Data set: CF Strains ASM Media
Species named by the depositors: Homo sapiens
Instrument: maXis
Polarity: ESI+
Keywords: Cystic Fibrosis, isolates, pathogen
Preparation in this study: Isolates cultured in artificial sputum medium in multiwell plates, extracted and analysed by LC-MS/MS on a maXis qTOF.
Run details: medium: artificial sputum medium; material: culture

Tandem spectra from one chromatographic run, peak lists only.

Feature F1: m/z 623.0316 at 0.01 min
{"peak_list": [[623.0311,100],[540.0049,69],[477.9930,32],[393.9704,22],[415.9705,21],[455.9866,21],[558.0134,19],[475.9941,18],[289.9442,17],[559.0125,14]]}

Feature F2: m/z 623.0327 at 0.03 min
{"peak_list": [[540.0071,100],[623.0306,80],[558.0183,41],[477.9899,30],[475.9938,26],[413.9772,20],[455.9849,19],[393.9719,19],[415.9706,17],[248.9813,15]]}

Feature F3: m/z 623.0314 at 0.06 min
{"peak_list": [[540.0073,100],[623.0319,85],[477.9887,49],[558.0161,26],[393.9725,26],[415.9716,26],[455.9916,14],[331.9482,13],[541.0083,11],[475.9949,11]]}

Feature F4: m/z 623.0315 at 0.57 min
{"peak_list": [[540.0067,100],[623.0309,74],[477.9913,34],[558.0165,24],[455.9877,20],[415.9728,19],[393.9685,18],[331.9540,11],[475.9986,10],[353.9552,10]]}

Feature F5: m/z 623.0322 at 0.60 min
{"peak_list": [[540.0056,100],[623.0308,96],[477.9896,40],[455.9867,37],[558.0151,32],[393.9709,30],[475.9944,20],[541.0099,18],[331.9532,13],[415.9749,9]]}

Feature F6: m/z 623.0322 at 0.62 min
{"peak_list": [[540.0068,100],[623.0322,98],[477.9911,38],[558.0151,32],[475.9933,27],[393.9726,23],[541.0084,17],[455.9862,16],[413.9789,16],[351.9582,14]]}

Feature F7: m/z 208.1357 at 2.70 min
{"peak_list": [[168.0678,100],[196.0612,35],[83.0492,10],[182.0747,8],[147.0728,8],[115.0324,7],[156.0836,7],[144.0700,7],[151.0310,6],[149.0635,6]]}

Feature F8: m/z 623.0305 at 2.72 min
{"peak_list": [[623.0311,100],[540.0078,87],[558.0170,26],[455.9894,25],[477.9920,22],[415.9727,18],[393.9716,16],[351.9590,14],[475.9936,14],[541.0112,12]]}

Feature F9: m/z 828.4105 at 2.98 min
{"peak_list": [[488.1979,100],[489.1976,39],[242.1512,28],[587.2715,21],[471.1752,17],[782.9186,15],[506.2617,15],[490.1895,15],[650.1730,14],[491.5346,14]]}

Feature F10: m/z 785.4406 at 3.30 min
{"peak_list": [[359.1557,100],[360.1596,17],[226.1150,15],[427.2918,14],[310.2127,13],[785.4417,13],[409.2762,10],[227.1723,9],[328.2263,8],[115.0452,8]]}

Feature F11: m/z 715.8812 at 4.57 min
{"peak_list": [[300.1568,100],[427.0587,19],[653.2076,19],[400.1302,17],[511.8139,15],[513.8126,15],[624.9823,14],[379.8601,14],[624.0881,14],[701.0417,14]]}

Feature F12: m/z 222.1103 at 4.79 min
{"peak_list": [[179.0601,100],[152.0470,39],[171.0534,33],[205.0182,17],[170.0623,15],[120.9964,13],[180.0577,13],[154.9377,12],[102.0285,12],[181.2229,11]]}

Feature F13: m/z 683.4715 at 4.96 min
{"peak_list": [[353.2293,100],[354.2332,20],[323.2108,16],[350.2122,16],[233.0739,15],[217.1030,15],[223.0658,14],[353.4336,13],[157.0954,13],[455.1611,13]]}

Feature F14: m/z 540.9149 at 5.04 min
{"peak_list": [[381.0296,100],[379.0319,88],[354.9468,80],[352.9475,59],[152.9998,32],[540.9156,32],[210.0681,31],[380.0352,22],[538.9142,19],[444.9282,15]]}

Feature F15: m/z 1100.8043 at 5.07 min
{"peak_list": [[562.8954,100],[563.9008,61],[560.8988,60],[542.9155,44],[564.8961,39],[561.8954,32],[540.9140,27],[466.2073,23],[538.9073,23],[129.0551,18]]}

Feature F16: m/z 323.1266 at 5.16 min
{"peak_list": [[211.0857,100],[197.0678,56],[183.0873,36],[128.9512,17],[212.0885,17],[140.9613,15],[182.0802,14],[99.0251,14],[259.0713,14],[198.0484,13]]}

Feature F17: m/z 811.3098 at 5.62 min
{"peak_list": [[425.1340,100],[426.1379,24],[427.1320,11],[425.1877,8],[428.1428,8],[410.1667,7],[699.0052,7],[316.8417,6],[574.7160,6],[251.1654,6]]}

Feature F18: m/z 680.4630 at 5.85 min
{"peak_list": [[680.4658,100],[397.0589,28],[130.9112,27],[449.8672,26],[323.9225,26],[624.2079,25],[199.1297,25],[403.0107,23],[575.0025,23],[664.3766,23]]}

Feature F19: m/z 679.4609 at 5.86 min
{"peak_list": [[679.4654,100],[119.0994,8],[566.1278,7],[122.9834,7],[340.9922,6],[434.1371,6],[343.1393,6],[291.1685,6],[443.0501,6],[369.2310,5]]}

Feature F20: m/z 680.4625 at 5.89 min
{"peak_list": [[680.4574,100],[235.0991,37],[307.1859,30],[167.0293,30],[284.0050,30],[567.0214,29],[331.2182,27],[417.0658,26],[383.2108,26],[477.9891,26]]}

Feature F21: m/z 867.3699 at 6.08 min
{"peak_list": [[453.1673,100],[454.1697,32],[455.1680,18],[437.1915,12],[453.2375,8],[456.1724,7],[326.3200,5],[437.3195,4],[247.8871,4],[296.7680,4]]}

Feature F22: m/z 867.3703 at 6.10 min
{"peak_list": [[453.1675,100],[454.1713,30],[455.1730,15],[437.1942,12],[292.3058,4],[627.0464,3],[318.9399,3],[455.2670,3],[440.2177,3],[457.1790,3]]}

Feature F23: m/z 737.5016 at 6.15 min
{"peak_list": [[437.1918,100],[737.5011,79],[438.1939,48],[644.0117,21],[439.1956,14],[175.1322,13],[433.9920,11],[597.0283,10],[457.8450,10],[251.9472,10]]}

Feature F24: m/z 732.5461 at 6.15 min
{"peak_list": [[437.1931,100],[117.0893,45],[438.1977,37],[175.1334,24],[644.0159,21],[320.1829,18],[233.1750,16],[560.0002,11],[184.0734,11],[217.7624,10]]}

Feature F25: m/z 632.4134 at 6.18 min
{"peak_list": [[320.1831,100],[335.2194,33],[321.1866,16],[336.2243,5],[322.1907,4],[323.1907,2],[336.1538,2],[254.7760,1],[239.0170,1],[260.7086,1]]}

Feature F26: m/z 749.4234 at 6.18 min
{"peak_list": [[437.1943,100],[438.1984,25],[439.1978,10],[453.1687,8],[320.1870,7],[335.2238,5],[142.9493,5],[451.1732,4],[303.1475,3],[143.0886,3]]}

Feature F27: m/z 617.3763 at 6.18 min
{"peak_list": [[320.1840,100],[321.1868,19],[322.1884,5],[540.0049,3],[277.1401,2],[324.1403,2],[477.9915,2],[155.0323,1],[359.0426,1]]}

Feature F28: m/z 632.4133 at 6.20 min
{"peak_list": [[320.1833,100],[335.2195,20],[321.1859,17],[336.2229,4],[336.1568,4],[322.1942,3],[361.2118,3],[337.2329,3],[365.1554,3],[323.1786,2]]}

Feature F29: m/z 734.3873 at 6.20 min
{"peak_list": [[437.1941,100],[438.1993,34],[320.1845,21],[184.0721,11],[321.1890,6],[439.1949,5],[117.0904,5],[390.1376,4],[115.0409,4],[258.1888,4]]}

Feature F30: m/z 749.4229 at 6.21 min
{"peak_list": [[437.1943,100],[438.2015,32],[369.1902,18],[320.1815,13],[437.2561,11],[456.2730,10],[312.1667,10],[356.1333,9],[231.0784,9],[453.1685,9]]}

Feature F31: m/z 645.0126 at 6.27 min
{"peak_list": [[335.2186,100],[111.0862,12],[336.2182,11],[133.9767,11],[191.0393,9],[335.2739,9],[271.1559,9],[334.0134,8],[388.2029,8],[243.0040,8]]}

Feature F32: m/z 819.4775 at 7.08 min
{"peak_list": [[421.2341,100],[184.0746,43],[422.2436,23],[185.0783,10],[321.1454,9],[263.2373,8],[425.2120,8],[779.4069,7],[221.0542,7],[370.1480,7]]}

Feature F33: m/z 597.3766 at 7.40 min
{"peak_list": [[319.2252,100],[320.2317,29],[595.3737,26],[301.1396,21],[115.0848,8],[133.0829,8],[302.1458,8],[178.1926,6],[251.2692,6],[225.8919,6]]}

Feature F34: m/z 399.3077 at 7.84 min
{"peak_list": [[399.3108,100],[133.0648,14],[125.0889,14],[143.0197,13],[343.2167,13],[120.9615,12],[297.3199,12],[159.0209,10],[174.0197,10],[95.0830,10]]}

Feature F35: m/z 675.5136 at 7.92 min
{"peak_list": [[321.2402,100],[377.2668,61],[322.2448,29],[378.2699,17],[379.2730,7],[184.0722,6],[319.2287,5],[126.0556,4],[255.2776,4],[177.1039,4]]}

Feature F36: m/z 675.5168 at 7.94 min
{"peak_list": [[321.2391,100],[377.2668,48],[322.2440,10],[325.2220,9],[378.2687,9],[166.0878,6],[371.1584,6],[297.2065,6],[362.2701,5],[320.2227,5]]}

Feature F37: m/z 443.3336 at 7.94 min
{"peak_list": [[443.3340,100],[252.1902,9],[227.1306,9],[158.0910,8],[188.0670,8],[339.2543,8],[165.0518,7],[364.3429,7],[182.9554,7],[335.1680,7]]}

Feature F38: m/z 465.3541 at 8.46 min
{"peak_list": [[465.3529,100],[311.2952,24],[158.1009,13],[328.3301,13],[125.0686,13],[317.2130,11],[230.1935,11],[369.3680,11],[368.3573,9],[311.3667,9]]}

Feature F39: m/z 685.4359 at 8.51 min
{"peak_list": [[353.2669,100],[685.4368,28],[354.2751,26],[355.2692,16],[333.2357,12],[204.0828,10],[127.1470,10],[143.0314,10],[332.8627,10],[117.9588,9]]}

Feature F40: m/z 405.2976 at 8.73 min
{"peak_list": [[182.0844,100],[184.0742,49],[81.0719,36],[121.0663,36],[113.0580,34],[123.0788,33],[91.0521,31],[195.0911,29],[319.1955,29],[378.9888,29]]}

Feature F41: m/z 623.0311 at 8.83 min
{"peak_list": [[540.0082,100],[623.0317,74],[477.9912,33],[558.0128,25],[455.9894,25],[413.9756,19],[264.2698,18],[541.0027,17],[289.9433,14],[329.9639,14]]}

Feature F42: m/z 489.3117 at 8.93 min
{"peak_list": [[489.3114,100],[342.9146,12],[91.8619,10],[212.0567,9],[436.2768,9],[487.3777,9],[453.8133,9],[487.2470,9],[390.2002,9],[328.2584,8]]}

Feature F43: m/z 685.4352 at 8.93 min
{"peak_list": [[685.4352,100],[184.0753,19],[301.2103,17],[683.4482,15],[547.4621,13],[511.2205,12],[552.3239,12],[643.7366,11],[337.2765,11],[669.4633,11]]}

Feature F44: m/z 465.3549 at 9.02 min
{"peak_list": [[465.3555,100],[199.0522,19],[337.1636,15],[119.0474,15],[348.3251,14],[357.2408,14],[184.8858,13],[89.0582,13],[324.2588,13],[422.2092,12]]}

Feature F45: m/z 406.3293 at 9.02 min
{"peak_list": [[360.3247,100],[362.3310,92],[184.0742,90],[225.0475,87],[165.0674,77],[243.1251,73],[264.2696,68],[308.2358,67],[379.1440,67],[183.0850,63]]}

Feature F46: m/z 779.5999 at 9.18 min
{"peak_list": [[421.2910,100],[184.0736,45],[422.2929,36],[381.2932,23],[385.2354,8],[357.0446,7],[221.0776,6],[115.0747,5],[423.2982,5],[198.9609,5]]}

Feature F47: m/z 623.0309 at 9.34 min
{"peak_list": [[623.0308,100],[540.0071,95],[558.0148,35],[329.9609,24],[455.9862,24],[264.2661,20],[477.9898,20],[393.9676,18],[287.9488,18],[475.9950,16]]}

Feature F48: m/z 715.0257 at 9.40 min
{"peak_list": [[577.5172,100],[184.0719,59],[575.4996,45],[578.5159,27],[576.5070,16],[117.0898,13],[291.2099,12],[233.1727,11],[437.3106,10],[175.1313,9]]}

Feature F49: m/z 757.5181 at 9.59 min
{"peak_list": [[184.0739,100],[117.0918,18],[757.5118,10],[186.1240,10],[175.1322,7],[215.1488,6],[185.0786,6],[242.2918,6],[563.3782,6],[118.0970,5]]}

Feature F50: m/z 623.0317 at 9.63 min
{"peak_list": [[623.0298,100],[540.0067,81],[477.9866,35],[558.0150,27],[393.9733,23],[289.9421,23],[475.9978,19],[331.9542,12],[455.9871,12],[416.9545,12]]}

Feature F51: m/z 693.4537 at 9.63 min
{"peak_list": [[693.4524,100],[691.5071,44],[552.5117,15],[505.3465,14],[409.2521,12],[551.4992,9],[95.0875,8],[549.4943,8],[184.0746,7],[437.2126,7]]}

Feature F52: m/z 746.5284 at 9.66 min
{"peak_list": [[184.0739,100],[233.1733,85],[117.0905,67],[605.5491,60],[603.5321,53],[244.1672,49],[175.1343,47],[291.2171,46],[186.1232,38],[215.1408,37]]}

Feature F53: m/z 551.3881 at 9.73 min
{"peak_list": [[551.3909,100],[264.2708,70],[133.0816,40],[280.2619,33],[282.2772,32],[477.7931,31],[536.4995,26],[264.3252,26],[237.1120,25],[534.5275,24]]}

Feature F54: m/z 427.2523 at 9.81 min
{"peak_list": [[179.0001,100],[229.0022,71],[213.0060,64],[194.9956,61],[197.0107,50],[164.9841,48],[210.9896,43],[427.2537,38],[198.9885,31],[180.9805,29]]}

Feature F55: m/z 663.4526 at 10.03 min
{"peak_list": [[264.2685,100],[663.4606,50],[607.3870,49],[551.3402,36],[252.2723,28],[552.3384,28],[278.2776,28],[282.2780,26],[495.2652,22],[524.4739,21]]}

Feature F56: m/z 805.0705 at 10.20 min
{"peak_list": [[184.0718,100],[175.1316,78],[117.0916,71],[215.1433,56],[157.1052,38],[291.2140,35],[166.1298,32],[186.1243,31],[233.1742,27],[661.6095,27]]}

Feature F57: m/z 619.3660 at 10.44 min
{"peak_list": [[540.0095,100],[558.0112,55],[393.9663,39],[477.9845,38],[475.9950,36],[264.2689,34],[619.3674,33],[413.9737,21],[320.3041,18],[357.9279,18]]}

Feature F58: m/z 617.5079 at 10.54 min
{"peak_list": [[558.0152,100],[540.0087,85],[477.9903,67],[614.5841,64],[225.9365,52],[559.5080,49],[331.9671,48],[231.1715,46],[458.1422,46],[270.9918,43]]}

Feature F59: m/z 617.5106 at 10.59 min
{"peak_list": [[617.5124,100],[540.0046,95],[615.5866,75],[170.0306,67],[117.0903,59],[260.1537,53],[365.2350,53],[405.1962,50],[109.1005,49],[188.0057,49]]}

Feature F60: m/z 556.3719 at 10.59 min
{"peak_list": [[554.5546,100],[108.0876,79],[156.9534,51],[298.3111,51],[553.6331,49],[474.2158,45],[538.5386,41],[499.4018,40],[135.0995,38],[507.4612,38]]}

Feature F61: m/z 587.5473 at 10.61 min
{"peak_list": [[587.5470,100],[585.4629,33],[237.1550,17],[445.3960,16],[156.0804,16],[259.2213,15],[473.2896,13],[263.2342,13],[149.1362,12],[157.1202,12]]}

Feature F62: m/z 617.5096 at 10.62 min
{"peak_list": [[540.0065,100],[475.9980,66],[617.5115,56],[477.9933,45],[264.2662,38],[393.9670,36],[615.5828,34],[290.9289,32],[101.0710,30],[269.9415,28]]}

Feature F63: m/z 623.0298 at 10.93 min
{"peak_list": [[623.0303,100],[540.0011,91],[558.0100,54],[477.9840,41],[393.9719,30],[455.9955,29],[620.3772,28],[351.9507,26],[414.9576,25],[313.1849,24]]}

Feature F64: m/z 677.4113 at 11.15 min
{"peak_list": [[677.4073,100],[675.5176,33],[127.1494,21],[219.1905,17],[205.0183,17],[304.0897,17],[534.9696,16],[95.0830,16],[441.3614,15],[307.2210,14]]}

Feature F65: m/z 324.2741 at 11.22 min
{"peak_list": [[324.2718,100],[99.0098,30],[112.0185,20],[113.0285,17],[239.0878,13],[168.0819,13],[111.0821,12],[310.3159,12],[210.1362,11],[182.1043,11]]}

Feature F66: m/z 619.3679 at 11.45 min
{"peak_list": [[619.3637,100],[540.0052,74],[264.2753,59],[455.9922,42],[475.9973,42],[478.9811,39],[558.0246,31],[592.9148,30],[174.1352,27],[477.9949,27]]}

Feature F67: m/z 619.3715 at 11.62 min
{"peak_list": [[619.3681,100],[540.0048,50],[558.0169,32],[117.0905,18],[167.9970,17],[267.9515,17],[393.9706,17],[573.3616,17],[477.9943,15],[280.2627,15]]}

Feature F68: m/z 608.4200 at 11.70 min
{"peak_list": [[608.4210,100],[87.0419,12],[366.9772,11],[589.5457,10],[605.5565,9],[593.9703,9],[184.0732,9],[565.0125,9],[169.1273,9],[534.3264,8]]}

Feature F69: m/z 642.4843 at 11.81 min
{"peak_list": [[260.1635,100],[576.4882,31],[261.1711,30],[642.4935,25],[640.5895,23],[113.1297,15],[530.3625,15],[601.0583,15],[496.4646,14],[127.1447,13]]}

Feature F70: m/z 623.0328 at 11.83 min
{"peak_list": [[623.0317,100],[540.0093,50],[476.0020,32],[413.9726,26],[477.9856,26],[620.3680,25],[247.9341,23],[621.3754,19],[621.5085,18],[619.3560,18]]}

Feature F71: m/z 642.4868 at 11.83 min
{"peak_list": [[260.1640,100],[261.1693,21],[576.4939,18],[283.2663,16],[175.0661,14],[194.7803,12],[258.1447,11],[110.0661,10],[639.6227,10],[459.3691,10]]}

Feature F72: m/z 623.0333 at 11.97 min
{"peak_list": [[623.0298,100],[540.0083,46],[620.3918,40],[477.9918,38],[558.0138,36],[393.9697,28],[351.9613,26],[413.9810,20],[394.9901,19],[541.0079,19]]}

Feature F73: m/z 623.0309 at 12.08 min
{"peak_list": [[540.0046,100],[477.9877,91],[623.0283,74],[558.0181,54],[619.3668,44],[620.3730,41],[115.0880,32],[174.9804,31],[231.9096,29],[391.9686,29]]}

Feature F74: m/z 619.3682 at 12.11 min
{"peak_list": [[619.3639,100],[540.0042,72],[477.9980,60],[558.0140,50],[455.9835,44],[393.9743,39],[331.9543,27],[168.0018,27],[374.0285,26],[394.0261,26]]}

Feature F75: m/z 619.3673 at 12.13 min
{"peak_list": [[619.3665,100],[540.0070,74],[393.9646,28],[520.0630,17],[603.0185,17],[191.1409,17],[352.2274,16],[354.3084,16],[477.9947,16],[586.7105,16]]}

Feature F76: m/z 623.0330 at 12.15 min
{"peak_list": [[623.0392,100],[619.3719,82],[540.0038,81],[477.9853,60],[393.9709,53],[330.9970,43],[415.9837,37],[289.9413,35],[353.9525,35],[413.9752,34]]}

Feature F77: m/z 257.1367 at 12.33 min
{"peak_list": [[175.0627,100],[147.0655,47],[188.0732,31],[146.0584,29],[186.0559,22],[202.0903,11],[119.0342,9],[148.0675,9],[117.0515,8],[161.0464,8]]}

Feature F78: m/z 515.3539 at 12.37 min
{"peak_list": [[515.3564,100],[256.2661,26],[469.3079,25],[444.8087,16],[513.3978,15],[134.9977,14],[513.3528,14],[326.8302,14],[266.0896,14],[253.0969,13]]}

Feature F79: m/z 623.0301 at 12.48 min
{"peak_list": [[623.0350,100],[540.0050,96],[477.9908,52],[561.5137,45],[620.3785,42],[253.1063,39],[287.9414,38],[558.0281,36],[416.9561,33],[559.0176,32]]}

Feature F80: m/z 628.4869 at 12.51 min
{"peak_list": [[560.5009,100],[561.5039,35],[177.1116,12],[468.3592,12],[352.3166,11],[251.0737,11],[377.2104,11],[595.2924,11],[351.3099,10],[587.8564,10]]}

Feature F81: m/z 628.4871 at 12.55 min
{"peak_list": [[560.5009,100],[561.5016,37],[562.5090,13],[252.1298,7],[625.5538,7],[153.0749,6],[625.3137,5],[351.3096,5],[561.6516,5],[560.6533,5]]}

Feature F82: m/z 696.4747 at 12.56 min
{"peak_list": [[560.5015,100],[561.5003,57],[694.6276,25],[562.5037,20],[369.3447,15],[523.6086,14],[167.0316,13],[504.9287,12],[563.5376,11],[137.1378,11]]}

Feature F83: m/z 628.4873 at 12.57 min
{"peak_list": [[560.4996,100],[561.5016,34],[562.5031,11],[562.5902,8],[157.1251,8],[560.3058,7],[541.7119,7],[351.3026,7],[562.5410,7],[392.2523,7]]}

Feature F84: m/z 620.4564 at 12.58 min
{"peak_list": [[560.5001,100],[561.5110,36],[477.9937,34],[618.5922,21],[540.0034,19],[561.5817,17],[229.9252,17],[573.3879,16],[80.9449,14],[191.1243,14]]}

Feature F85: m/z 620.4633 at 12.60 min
{"peak_list": [[560.4954,100],[561.4978,76],[455.9864,75],[540.0002,67],[618.5840,49],[477.9876,46],[393.9754,45],[558.0202,44],[133.0808,41],[248.9826,37]]}

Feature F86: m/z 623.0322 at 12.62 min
{"peak_list": [[623.0344,100],[540.0001,85],[558.0183,71],[619.3978,70],[621.3813,67],[415.9814,51],[619.3666,47],[478.9837,41],[393.9728,36],[115.0899,34]]}

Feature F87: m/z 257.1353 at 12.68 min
{"peak_list": [[175.0626,100],[146.0615,36],[188.0703,23],[186.0539,22],[147.0670,18],[130.0639,14],[202.0865,13],[140.9964,13],[190.0868,12],[126.1223,11]]}

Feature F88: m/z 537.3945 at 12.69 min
{"peak_list": [[264.2679,100],[537.3935,43],[282.2786,20],[252.2679,16],[265.2735,16],[256.2614,8],[283.2809,6],[253.2722,4],[520.5062,4],[95.1021,3]]}

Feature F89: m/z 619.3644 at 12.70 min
{"peak_list": [[619.3661,100],[393.9780,42],[540.0020,41],[558.0439,36],[475.9979,34],[617.4131,29],[102.0825,28],[80.9465,28],[550.0243,27],[245.9375,27]]}

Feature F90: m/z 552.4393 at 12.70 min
{"peak_list": [[288.1940,100],[550.6265,39],[289.1999,31],[89.0560,11],[289.2375,10],[314.1787,9],[299.3000,9],[188.9373,9],[221.7904,9],[298.3466,9]]}

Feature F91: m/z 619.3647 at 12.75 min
{"peak_list": [[619.3661,100],[540.0157,67],[330.1118,35],[415.9659,31],[616.5795,28],[96.0779,27],[331.9605,27],[617.5760,26],[331.1203,25],[235.0199,23]]}

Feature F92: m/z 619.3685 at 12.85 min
{"peak_list": [[619.3679,100],[540.0112,39],[616.5767,25],[558.0165,24],[286.9915,19],[99.9928,18],[351.9594,18],[513.3629,16],[287.9588,16],[578.3395,16]]}

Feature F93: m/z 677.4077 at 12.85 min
{"peak_list": [[551.3277,100],[607.3923,73],[495.2673,62],[663.4512,50],[608.3936,36],[552.3311,34],[677.4070,19],[439.2061,18],[496.2659,12],[664.4483,10]]}

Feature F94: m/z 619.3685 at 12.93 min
{"peak_list": [[619.3666,100],[616.5734,27],[540.0143,19],[159.9839,17],[180.9447,17],[477.9767,17],[393.9715,16],[558.0056,16],[458.0052,15],[573.3608,13]]}

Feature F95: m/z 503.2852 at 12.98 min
{"peak_list": [[503.2876,100],[449.3525,19],[249.7245,16],[125.9574,15],[458.2926,14],[239.2444,14],[399.2394,14],[319.3198,14],[353.1084,13],[457.2782,12]]}

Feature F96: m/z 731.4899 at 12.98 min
{"peak_list": [[686.4360,100],[687.4421,76],[688.4418,26],[687.5198,16],[685.4308,15],[184.0711,11],[590.5173,11],[194.1289,11],[591.5386,11],[551.3223,11]]}

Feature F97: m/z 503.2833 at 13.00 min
{"peak_list": [[503.2816,100],[457.2775,43],[301.2122,23],[411.2685,20],[415.2286,19],[341.1975,18],[357.2554,17],[457.4494,17],[462.5227,16],[459.2738,16]]}

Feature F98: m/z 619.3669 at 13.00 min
{"peak_list": [[619.3661,100],[264.2704,61],[540.0128,41],[288.9406,18],[616.5787,18],[541.0013,17],[310.8199,17],[158.9594,16],[353.9566,16],[371.9745,15]]}

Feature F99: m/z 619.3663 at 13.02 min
{"peak_list": [[619.3656,100],[264.2682,42],[558.0048,33],[477.9894,22],[617.4024,19],[476.0014,18],[181.1237,17],[167.9968,17],[440.5143,16],[282.2801,15]]}

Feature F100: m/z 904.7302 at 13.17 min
{"peak_list": [[242.2849,100],[247.1665,62],[243.2867,37],[607.3845,24],[904.7249,20],[124.0887,18],[551.3287,16],[663.4510,14],[664.4529,13],[192.9673,12]]}

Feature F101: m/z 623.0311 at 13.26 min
{"peak_list": [[623.0311,100],[540.0079,57],[558.0088,38],[477.9832,26],[393.9692,26],[475.9940,20],[621.2501,16],[353.9513,14],[80.0548,14],[479.1367,13]]}

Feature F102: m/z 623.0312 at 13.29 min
{"peak_list": [[623.0328,100],[540.0079,73],[477.9916,37],[558.0158,34],[455.9885,23],[475.9944,19],[456.9988,18],[415.9731,17],[411.9969,15],[476.0656,14]]}
